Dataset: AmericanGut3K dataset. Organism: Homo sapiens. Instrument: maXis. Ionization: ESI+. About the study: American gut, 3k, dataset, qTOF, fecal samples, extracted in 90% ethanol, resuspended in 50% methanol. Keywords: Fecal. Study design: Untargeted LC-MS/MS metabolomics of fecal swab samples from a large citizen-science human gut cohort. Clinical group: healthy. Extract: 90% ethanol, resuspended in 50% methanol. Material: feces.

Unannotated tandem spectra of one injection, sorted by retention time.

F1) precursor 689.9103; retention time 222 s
87.0425 33
89.0607 76
117.0927 15
133.0845 55
168.1073 12
177.1147 21
199.1241 27
210.1173 25
265.1687 14
287.6849 13
320.1884 13
397.2556 16
515.0244 13
595.3483 14
601.2805 16
670.9167 23
678.9129 19
681.4053 27
687.4306 38
687.9318 28
688.0323 18
689.9125 100

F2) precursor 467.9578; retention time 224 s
80.0551 42
87.0450 26
89.0606 95
102.0677 50
103.0399 13
124.0819 55
133.0875 92
146.0927 39
155.0983 23
164.1019 19
166.0864 18
169.0337 12
177.1115 50
188.1016 12
210.1338 14
215.1278 100
232.1302 19
239.1557 18
272.8383 13
313.9611 13
435.2569 33
453.2692 26

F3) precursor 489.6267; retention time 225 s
87.0479 19
89.0600 100
102.0677 57
124.0817 43
131.0873 12
133.0875 90
133.9686 15
144.0880 13
145.1025 16
146.0940 19
166.0927 35
166.9182 12
177.1146 80
188.1073 38
202.0084 13
232.1255 38
243.1570 14
254.1322 13
276.1472 12
469.2451 12
486.5864 12
487.1924 19

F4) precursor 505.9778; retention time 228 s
80.0557 7
87.0449 4
89.0606 37
90.0641 10
102.0693 24
124.0810 17
131.0704 8
133.0868 100
134.0873 6
142.0933 4
144.0786 4
146.0942 10
151.0709 5
155.1017 23
164.1044 4
168.1080 10
173.0844 4
177.1125 29
199.1288 8
221.1388 16
243.1455 6
265.1603 4

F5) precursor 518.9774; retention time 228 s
80.0541 14
89.0598 92
102.0683 15
111.0746 17
113.0620 13
117.0924 10
124.0808 26
131.0755 10
133.0868 100
134.0907 13
144.0789 16
146.0980 18
155.1010 17
164.1024 19
166.0903 10
177.1134 83
188.1025 9
199.1268 23
210.1118 23
221.1376 40
232.1309 19
287.1725 9

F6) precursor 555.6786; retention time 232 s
80.0562 18
81.0564 10
89.0598 98
102.0671 17
110.1082 12
124.0814 43
133.0869 100
177.1160 63
188.1001 10
199.1242 30
207.0602 10
210.1168 16
215.1289 80
221.1396 46
222.1404 10
241.8261 10
243.1530 10
265.1587 28
283.1676 11
291.8268 11
386.2231 12
553.2946 11

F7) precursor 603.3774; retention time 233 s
89.0602 7
133.0867 13
141.0913 4
177.1108 4
197.1189 11
215.1283 100
216.1313 16
217.1321 3
242.1460 3
259.1532 16
301.1588 3
303.1795 15
329.1917 2
347.2108 6
435.2548 3
523.3162 3
567.3250 15
568.3654 5
585.3462 22
586.3554 6
596.2874 2
603.3815 25

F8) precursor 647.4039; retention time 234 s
89.0610 11
125.0924 4
133.0859 14
135.1668 3
215.1277 100
216.1298 15
241.1477 6
259.1566 15
260.1559 3
285.1767 3
303.1783 12
304.1879 3
329.2007 4
347.2016 7
391.2321 3
463.2540 3
567.3291 3
611.3491 13
629.3801 10
630.3769 5
644.0194 6
647.4028 37

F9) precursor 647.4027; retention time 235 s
87.0431 4
89.0600 11
107.0738 3
125.0984 5
133.0878 14
177.1141 4
197.1159 3
214.1224 3
215.1293 100
216.1358 17
217.1312 3
221.1445 3
256.2562 3
259.1552 20
303.1855 11
304.1764 3
347.2079 11
435.2691 5
611.3624 6
612.3663 9
629.3798 9
647.4061 27

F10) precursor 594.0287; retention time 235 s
80.0545 23
87.0467 15
89.0602 100
102.0643 27
117.0909 12
124.0823 40
133.0883 69
151.0069 16
155.1008 20
166.0877 13
177.1135 67
178.1177 18
188.1031 27
190.1261 19
199.1291 15
221.1391 47
232.1300 14
243.1546 28
265.1682 41
287.6854 12
327.0006 12
415.2600 12

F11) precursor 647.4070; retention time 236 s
83.0245 4
87.0482 4
89.0574 6
125.0970 5
133.0879 12
144.0809 5
171.1023 4
177.1140 9
197.1158 5
215.1284 100
216.1323 9
245.0524 4
259.1544 25
303.1886 18
311.1725 4
347.2065 7
528.7131 4
622.0520 4
629.3646 7
630.3546 6
644.0204 10
647.4044 12

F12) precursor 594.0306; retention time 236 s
89.0617 19
118.0853 12
133.0871 100
146.0950 11
155.0974 31
177.1124 57
199.1322 11
213.1672 11
234.1212 11
299.1740 22
308.0077 11
327.2047 18
343.0706 13
345.1841 13
351.1320 15
409.2476 11
507.5779 11
591.2636 17
591.3258 11
592.2161 12
592.3212 11
592.3790 14

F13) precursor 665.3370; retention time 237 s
92.0560 9
145.0997 12
156.9910 9
193.0898 11
199.1281 9
221.1392 13
225.1770 11
271.0709 9
294.1843 11
328.2126 11
354.6919 11
357.2211 9
487.1525 15
491.6756 10
493.5657 10
522.3280 9
596.2425 12
615.3696 14
620.2086 11
649.3464 11
650.2907 9
665.3347 100

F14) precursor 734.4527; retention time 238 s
89.0591 20
131.0669 8
133.0882 8
151.0750 5
177.1105 6
215.1285 93
216.1310 12
227.1378 5
235.1266 6
239.1692 4
248.0341 5
259.1582 11
260.1593 6
285.1683 6
303.1786 9
304.1852 5
347.1998 5
672.2338 4
717.4317 11
718.4133 7
732.8720 5
734.4590 100

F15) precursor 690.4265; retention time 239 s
89.0605 9
119.0825 5
133.0849 11
160.0024 7
169.0059 5
169.0882 7
172.0441 6
177.1130 9
191.1819 5
215.1272 100
216.1332 9
259.1583 7
260.1576 9
284.0802 6
389.1032 6
403.0303 6
447.2557 6
636.9963 6
655.3870 6
673.4091 12
687.1918 5
690.4331 74

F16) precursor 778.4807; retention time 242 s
125.0956 9
133.0864 15
177.1128 7
215.1286 75
234.0845 4
259.1828 4
303.1837 24
329.1972 5
331.8616 4
345.1428 4
347.2064 9
446.2510 4
496.8099 4
502.1642 4
506.3015 5
511.1818 4
568.1837 4
594.8514 4
759.4437 4
761.4338 14
773.6691 4
778.4849 100

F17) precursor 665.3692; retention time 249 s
86.0968 5
89.0615 5
117.0892 4
194.9520 4
226.0601 5
229.1443 5
230.1445 5
258.1136 4
409.1228 6
433.2081 4
512.6133 4
523.2794 4
547.2195 4
560.9869 5
568.0519 4
582.3757 6
601.3085 6
644.2516 4
657.3328 4
661.8865 5
663.3054 5
665.3678 100

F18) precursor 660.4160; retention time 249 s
87.0427 14
89.0617 9
99.9881 12
102.0672 17
133.0864 15
166.0930 15
212.1321 9
229.1457 100
277.1361 10
295.1288 12
317.1903 15
320.0523 15
343.0253 11
405.2507 10
414.1963 10
427.1202 11
455.2386 9
616.9508 10
625.3991 14
643.4140 18
644.2953 10
660.4221 89

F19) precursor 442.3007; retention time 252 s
77.8855 3
117.0951 3
123.1171 2
124.1249 3
133.0894 2
139.0152 2
143.1075 100
144.1078 3
221.1360 5
275.1835 3
321.1283 2
354.2091 2
355.2224 2
359.2446 2
383.2141 3
384.9973 2
419.1456 3
425.2740 15
426.2793 9
440.2075 3
440.7479 4
442.3018 22

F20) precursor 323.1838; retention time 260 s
87.0462 5
99.9888 6
133.1000 7
155.9746 5
173.0953 4
173.1360 4
177.0986 6
193.1232 6
207.1070 5
223.1375 5
226.1409 4
231.0361 6
263.8843 6
265.1864 5
277.8497 5
290.9014 5
291.1083 7
321.1676 15
321.2300 4
323.1847 100

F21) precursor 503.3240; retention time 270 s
89.0591 9
95.0478 7
109.0678 5
117.0928 5
133.0877 8
191.1473 9
205.8979 7
233.1666 8
252.0784 9
269.0999 6
299.1046 6
309.1406 8
380.0070 6
429.3582 6
459.1473 6
460.9703 6
468.4686 7
483.3680 5
484.2144 8
496.8231 7
501.2130 8
503.3189 100

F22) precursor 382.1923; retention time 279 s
87.0483 17
121.1026 45
125.0983 13
149.1038 17
161.1373 26
163.0032 13
179.1440 34
201.1280 44
261.1469 32
275.1763 13
317.1639 17
317.8614 15
319.1613 33
321.1676 100
322.1670 43
323.1424 53
323.1751 15
324.1541 14
360.8779 24
363.2537 15
367.2754 17
382.1935 89

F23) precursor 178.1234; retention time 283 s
91.0565 8
96.5177 14
107.0518 7
178.1240 100

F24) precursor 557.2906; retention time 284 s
109.1014 7
117.0925 9
118.0924 6
132.0757 6
143.1094 7
175.1295 8
192.8962 9
233.1781 6
251.0782 7
285.0419 6
287.1800 5
289.1378 8
315.2610 5
343.0707 8
395.2056 9
460.2045 7
463.0496 6
525.2041 7
537.7976 6
541.3971 20
551.3419 9
557.2930 100

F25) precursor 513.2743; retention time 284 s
109.1001 100
121.0644 52
121.0990 41
123.0794 56
133.0871 54
133.1028 41
145.1020 43
156.1458 39
189.1223 69
231.1874 80
242.1814 44
257.1548 57
273.0482 41
303.1759 49
319.1414 48
328.2263 46
334.2112 49
347.2432 48
407.1922 51
443.2143 46
510.3688 56
511.3237 43

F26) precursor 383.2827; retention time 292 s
133.0864 3
171.1391 100
172.1432 13
365.2539 10

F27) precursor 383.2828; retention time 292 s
171.1383 100
172.1415 6
365.2536 10

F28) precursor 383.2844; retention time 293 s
109.1011 2
171.1391 100
172.1427 12
365.2531 7
366.2646 3
381.1880 2

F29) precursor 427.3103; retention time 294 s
171.1390 100
172.1421 10
409.2817 18
410.2823 5

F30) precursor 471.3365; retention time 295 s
133.0856 4
171.1390 100
172.1429 9
453.3070 14
454.3101 4
471.3364 4

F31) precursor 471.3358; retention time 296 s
89.0608 2
133.0873 3
171.1391 100
172.1422 9
453.3069 14
454.3108 4
471.3358 3

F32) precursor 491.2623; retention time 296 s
81.0713 3
103.0210 4
152.1074 3
173.1381 3
208.1898 3
226.9993 3
244.0885 3
246.1323 3
263.1588 3
345.1478 5
351.2300 3
368.2052 3
395.2315 4
409.1378 3
415.2354 3
445.2247 5
452.1578 3
475.2917 3
487.6895 4
488.3299 5
489.2699 100
491.2612 64

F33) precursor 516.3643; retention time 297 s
89.0604 5
133.0863 5
171.1388 100
172.1421 10
497.3323 18
498.3372 4
514.3586 22

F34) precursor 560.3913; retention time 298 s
89.0603 6
133.0872 5
171.1389 100
172.1418 10
541.3585 14
542.3649 4
558.3860 33

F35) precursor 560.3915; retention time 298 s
89.0601 5
133.0864 4
171.1388 100
172.1421 11
177.1136 3
541.3580 16
542.3629 4
558.3848 34

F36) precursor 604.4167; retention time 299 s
89.0603 5
133.0869 6
171.1390 100
172.1426 10
177.1142 3
463.2564 2
585.3851 14
586.3875 4
602.4106 48
604.4185 3

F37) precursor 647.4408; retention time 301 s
89.0606 7
133.0868 9
171.1389 100
172.1419 9
177.1113 2
629.4124 11
630.4083 3
647.4415 19

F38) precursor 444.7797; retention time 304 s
83.0874 5
89.0618 8
111.0763 4
127.1155 9
133.0875 11
139.0496 4
144.0763 5
171.1395 100
172.1331 6
177.1148 8
211.1328 6
232.1363 6
265.1797 5
306.2129 4
323.1522 5
329.1944 6
354.2585 4
373.2866 5
391.2934 5
436.2768 8
443.1359 6
443.2786 5

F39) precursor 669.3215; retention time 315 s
84.0902 5
89.0613 6
133.0919 7
163.1163 8
183.1149 4
239.1133 5
323.1816 5
323.2595 6
343.1220 6
343.8810 6
357.1455 100
358.1515 12
359.1449 6
371.2337 6
437.2559 5
489.2580 5
575.1926 5
578.1804 5
609.2871 7
621.6814 5
640.3537 5
669.3124 17

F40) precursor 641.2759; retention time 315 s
117.0737 9
129.0719 6
143.0694 6
161.1225 6
173.1311 9
199.1485 18
200.1518 13
257.1952 8
259.1658 6
330.2247 8
345.2115 13
422.7605 6
521.2446 19
522.2354 9
561.2828 6
579.2751 13
579.3138 8
581.2591 25
582.2878 13
603.4302 6
639.3145 20
641.2823 100

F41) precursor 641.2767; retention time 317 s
129.0740 6
133.1067 7
157.1044 4
165.0903 5
199.1490 14
200.1505 7
217.1570 5
259.1681 9
339.2593 7
345.2014 5
399.2211 5
459.2325 5
461.2214 5
462.2264 5
519.2507 7
521.2396 9
579.2760 21
580.2776 5
581.2690 12
582.2549 4
639.2972 78
641.2781 100

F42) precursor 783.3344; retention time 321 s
137.0980 11
149.1407 13
172.2035 11
213.1455 11
227.1762 11
321.2364 10
387.1497 11
392.1471 11
405.1572 12
430.3342 11
446.1082 13
539.9695 10
543.2493 12
601.3534 16
643.3131 12
663.2955 14
664.2834 11
720.2747 28
723.3227 33
724.3276 11
725.3345 21
783.3363 100

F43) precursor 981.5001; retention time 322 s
133.0875 5
230.1614 6
235.1406 7
245.1568 7
297.0820 8
335.1649 14
335.2230 6
336.1698 10
337.1685 6
357.1472 100
358.1536 40
359.1642 8
375.1541 15
393.2178 6
415.1897 5
453.4227 6
573.2309 6
635.4103 6
644.5483 7
669.3396 10
862.5187 6
974.1534 7

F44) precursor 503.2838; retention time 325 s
84.0831 4
142.9759 4
165.0900 5
171.1372 5
221.0875 4
247.1702 6
249.1623 5
346.7237 4
386.2384 4
400.1144 5
427.2345 4
435.1569 6
437.1900 4
440.1649 13
441.1585 4
458.1719 12
459.1206 6
459.1715 11
487.3429 4
500.3065 8
501.2537 6
503.2828 100

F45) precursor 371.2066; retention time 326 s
95.0848 7
131.0863 6
138.1333 6
152.1157 4
171.0268 6
185.0291 5
191.1774 4
247.2481 7
265.9094 4
277.0110 4
316.7149 5
328.2068 9
329.2001 4
346.2140 5
352.2872 7
355.2623 4
369.2085 6
369.2614 4
371.2053 100

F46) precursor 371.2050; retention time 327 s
101.0625 5
131.0884 6
171.0133 11
226.1759 4
240.0999 8
240.9855 6
249.1938 5
251.2003 4
265.2222 6
268.2569 4
327.6537 5
358.0008 4
369.1607 7
369.2312 4
371.2046 100

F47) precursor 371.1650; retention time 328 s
107.0906 9
119.0183 6
171.1400 4
206.1962 4
265.2157 5
265.9300 4
267.7831 9
295.2227 6
337.9939 8
340.6545 4
350.2548 5
369.3439 6
371.1620 100

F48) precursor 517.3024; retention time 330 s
93.0743 8
109.0048 8
130.0669 9
157.1118 9
171.1372 8
177.1148 13
182.1043 7
205.1196 8
227.2000 8
262.0509 8
269.1254 7
275.2169 14
319.1372 10
387.2395 8
411.1449 10
431.1303 11
435.1556 8
436.0923 7
461.2222 7
464.6991 10
491.3134 8
517.2970 100

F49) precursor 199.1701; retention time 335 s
76.9302 2
117.9356 1
156.1459 2
172.1298 3
174.9700 2
181.1621 2
199.1707 100

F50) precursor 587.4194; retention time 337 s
89.0603 4
133.0864 6
199.1700 100
200.1734 12
569.3892 20
570.3931 6
587.4182 17

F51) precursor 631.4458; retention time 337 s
89.0604 6
133.0870 6
177.1127 3
199.1700 100
200.1735 14
613.4161 11
614.4240 4
631.4454 16

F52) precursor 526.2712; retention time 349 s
91.0553 5
95.0867 9
121.1017 11
123.1183 10
133.1031 7
135.1208 5
147.1142 10
161.1339 13
203.1818 22
221.1870 6
285.1884 10
345.2032 39
346.2093 7
403.2440 8
405.2242 67
406.2327 7
463.2660 6
465.2458 84
466.2505 19
523.2852 18
524.2875 14
526.2697 100

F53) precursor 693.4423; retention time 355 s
121.0964 11
131.0834 8
133.0940 11
161.1285 13
173.1333 8
181.1322 7
188.1041 6
199.1272 7
213.1646 8
315.2353 9
324.2112 7
395.2560 8
433.2906 7
446.1069 7
517.2935 14
577.2932 12
637.3177 13
657.3561 7
689.4564 7
690.4462 19
691.4481 14
693.4385 100

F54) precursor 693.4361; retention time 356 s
102.0693 10
135.1210 11
145.1054 12
160.1228 12
173.1335 10
298.0664 8
315.2309 19
385.2028 8
435.2823 8
455.2798 15
551.3280 9
575.2936 14
576.3195 9
577.3074 12
615.3640 8
635.3228 13
637.3209 39
689.4493 17
690.3806 9
690.4471 28
691.4610 30
693.4429 100

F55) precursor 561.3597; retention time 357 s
81.0740 7
114.0573 7
133.0849 7
142.0915 8
147.0857 7
149.1259 9
166.0873 14
171.1419 7
177.1124 6
189.1624 6
191.7717 8
234.1972 7
261.1843 7
357.2176 7
510.8568 7
512.3212 19
513.8248 7
515.3201 8
558.3829 16
559.3198 11
559.3843 18
561.3618 100

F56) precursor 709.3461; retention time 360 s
105.0739 5
133.0849 6
175.1464 4
177.1140 7
347.2159 5
409.2332 8
448.8152 5
469.2591 19
469.5301 4
507.2764 4
530.2836 8
589.3068 11
591.3135 9
600.8331 6
610.7945 6
649.3190 21
650.3185 18
651.3610 5
704.1290 6
707.3392 6
707.4239 26
709.3483 100

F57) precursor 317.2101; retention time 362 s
88.0372 7
131.9865 7
145.0997 8
204.1338 7
233.0639 6
251.9234 7
299.2026 7
317.2115 100

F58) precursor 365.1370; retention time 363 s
85.1011 6
121.1030 10
128.1084 11
147.0646 7
161.1323 5
194.0876 10
221.1161 6
227.1950 14
232.8437 8
243.2068 6
285.0112 6
305.1683 9
307.1963 8
312.0470 8
331.2625 6
363.2694 5
365.1387 100

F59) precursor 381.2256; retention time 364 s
177.1639 5
231.1682 4
259.1627 2
261.1813 5
305.9376 3
320.1923 5
321.2027 22
322.2148 7
335.9884 4
343.2386 5
355.2152 3
359.2274 3
376.6988 3
379.2194 2
381.2274 100

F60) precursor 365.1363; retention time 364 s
107.0331 5
131.0792 6
173.0946 6
174.9707 8
199.1716 8
219.1757 7
222.0337 7
227.2021 9
230.1964 7
236.9980 5
243.0996 20
255.2160 5
328.2703 5
331.0412 10
334.1854 7
363.2004 5
365.1380 100

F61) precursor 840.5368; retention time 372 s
89.0596 2
133.0872 1
227.2019 3
228.2060 2
639.3586 3
836.5863 2
837.5024 6
837.5931 1
838.0008 6
838.5075 3
840.5367 100

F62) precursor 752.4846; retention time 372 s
89.0602 2
133.0878 3
227.2027 2
228.2042 2
551.3048 3
749.4498 8
749.9527 7
750.4537 4
750.9574 1
752.4853 100

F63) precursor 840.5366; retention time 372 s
227.2024 3
228.2050 2
639.3548 2
836.5831 2
837.5004 4
838.0034 2
840.5368 100
